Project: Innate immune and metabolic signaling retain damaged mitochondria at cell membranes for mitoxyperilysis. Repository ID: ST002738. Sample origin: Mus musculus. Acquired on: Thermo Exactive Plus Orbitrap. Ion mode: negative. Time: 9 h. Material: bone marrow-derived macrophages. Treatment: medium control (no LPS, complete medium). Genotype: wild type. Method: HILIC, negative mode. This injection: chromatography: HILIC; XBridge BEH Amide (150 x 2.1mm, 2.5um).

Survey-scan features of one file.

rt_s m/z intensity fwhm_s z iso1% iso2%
1101 691.0172 1.1e6 12 1 26 -
1103 179.0562 2.6e7 9 1 4 -
1103 239.0772 9.3e6 9 1 6 -
1103 362.0507 7.4e6 12 1 11 -
1103 161.0456 1.7e6 9 - - -
1103 384.0327 1.5e6 12 - - -
1106 232.0104 5.3e6 7 - - -
1106 78.9587 3.3e6 12 - - -
1106 314.0135 2.9e6 9 - - -
1106 500.0011 2.6e6 7 - - -
1106 417.9985 2.5e6 9 - - -
1106 210.0286 2.3e6 9 - - -
1106 396.0165 2.2e6 7 - - -
1106 582.0049 2.1e6 7 - - -
1106 664.0089 1.6e6 9 - - -
1106 335.9955 1.5e6 7 - - -
1106 746.0125 1.3e6 14 - - -
1110 333.0592 5.4e6 9 1 9 -
1120 445.0530 2.0e6 9 - - -
1120 467.0348 1.1e6 9 - - -
1141 300.0007 1.4e6 10 2 22 -
1143 232.9753 1.2e6 111 - - -
1146 318.5116 2.3e6 10 - - -
1146 307.1145 1.8e6 19 1 19 -
1146 389.1177 1.5e6 17 1 19 -
1146 329.5026 1.3e6 10 2 22 -
1158 443.1404 1.0e6 17 1 14 -
1162 60.0167 2.2e6 146 - - -
1165 325.9998 1.5e6 34 1 7 -
1170 222.0149 2.2e6 46 - - -
1174 140.0120 3.6e6 73 - - -
1177 305.0684 2.6e7 10 2 22 -
1177 316.0596 1.1e7 10 - - -
1177 327.0506 7.1e6 10 - - -
1177 611.1464 5.5e6 10 1 18 7
1177 633.1280 3.8e6 10 1 22 6
1177 333.0285 3.8e6 12 - - -
1177 677.0932 2.5e6 10 1 24 -
1177 655.1098 2.1e6 10 1 20 -
1177 316.5613 2.0e6 10 - - -
1177 306.0665 1.9e6 10 - - -
1177 344.0194 1.7e6 12 - - -
1177 334.0261 1.5e6 12 2 21 -
1177 368.0521 1.4e6 10 2 23 -
1177 327.5523 1.2e6 10 - - -
1177 759.0973 1.0e6 10 - - -
1189 747.2697 2.6e6 17 1 32 10
1199 119.0170 1.3e6 69 - - -
1204 154.0623 2.9e6 25 1 5 -
1204 273.1567 2.4e6 10 1 9 -
1204 480.1834 1.5e6 15 1 17 3
1208 549.1798 5.7e6 12 2 48 -
1208 246.1459 1.9e6 12 1 8 -
1208 540.1746 1.7e6 12 2 43 -
1208 599.7046 1.3e6 12 2 55 -
1211 629.7165 1.1e6 10 2 58 -
1213 168.0432 5.8e6 57 1 3 -
1213 242.0799 4.2e6 57 1 6 -
1216 133.0144 4.2e6 90 1 3 -
1216 78.9588 1.9e6 155 - - -
1218 216.1354 1.1e6 12 1 7 -
1221 146.0460 1.2e6 100 - - -
1223 274.1407 2.0e6 20 1 10 -
1231 217.0031 2.6e6 15 1 5 -
1231 605.1936 1.2e6 15 1 24 6
1243 191.0199 7.8e6 90 1 6 1
1243 890.9739 1.7e6 12 3 107 -
1243 306.0766 1.5e6 107 1 9 4
1246 630.2085 2.3e6 12 2 52 -
1246 680.7335 9.8e5 10 2 57 -
1251 216.1354 1.8e6 17 1 6 -
1251 487.6648 1.2e6 10 2 37 -
1261 452.1886 1.3e6 10 1 17 -
1286 614.2432 1.5e6 10 1 23 -
1286 767.2501 1.3e6 13 1 29 7
1298 202.1198 1.3e6 18 1 6 -
1311 503.1802 6.1e6 10 2 46 -
1311 533.1905 1.2e6 7 2 43 -
1313 494.1562 1.8e6 7 2 38 -
1323 545.1716 1.6e6 10 2 47 -
1343 145.0983 2.7e7 20 1 7 -
1346 173.1044 1.4e7 22 1 7 -
1346 131.0826 5.0e6 22 1 5 -
1365 323.1460 5.0e6 13 1 12 1
1370 485.1986 1.2e6 13 1 19 3
1398 83.0249 2.3e6 65 1 2 -
1398 68.0137 1.9e6 78 1 2 -
1398 234.9757 1.4e6 302 - - -
1471 72.9928 1.3e6 91 - - -
1491 75.0084 7.2e6 88 1 2 -
1658 201.0255 9.0e6 138 - - -
1658 203.0231 1.3e6 130 1 5 -
1678 236.9921 1.0e6 143 - - -
1820 217.0030 3.6e6 412 - - -
2258 75.0084 9.6e6 1011 - - -
2258 72.9928 1.9e6 1011 - - -
2278 232.9753 2.9e6 835 - - -
2447 117.0194 1.5e6 1071 - - -
2510 85.0042 1.3e6 25 - - -
2512 293.1758 7.1e6 10 1 19 -
2512 98.0248 2.8e6 40 1 3 -
2515 83.0249 2.8e6 17 1 2 -
2515 68.0138 1.9e6 17 1 2 -
2515 171.1392 1.1e6 10 1 8 -
2517 199.1705 1.1e6 12 1 9 -
2522 227.2018 1.5e6 10 1 11 -
2522 241.2174 1.0e6 10 1 11 -
2525 255.2329 1.2e7 10 1 18 1
2527 283.2642 1.9e6 20 1 16 1
2582 160.8422 4.6e6 95 - - -
2582 162.8392 4.3e6 97 - - -
2582 164.8362 1.4e6 92 1 2 7
2607 187.8612 2.9e6 70 - - -
2610 189.8582 1.8e6 70 - - -
2610 141.8682 1.3e6 72 - - -
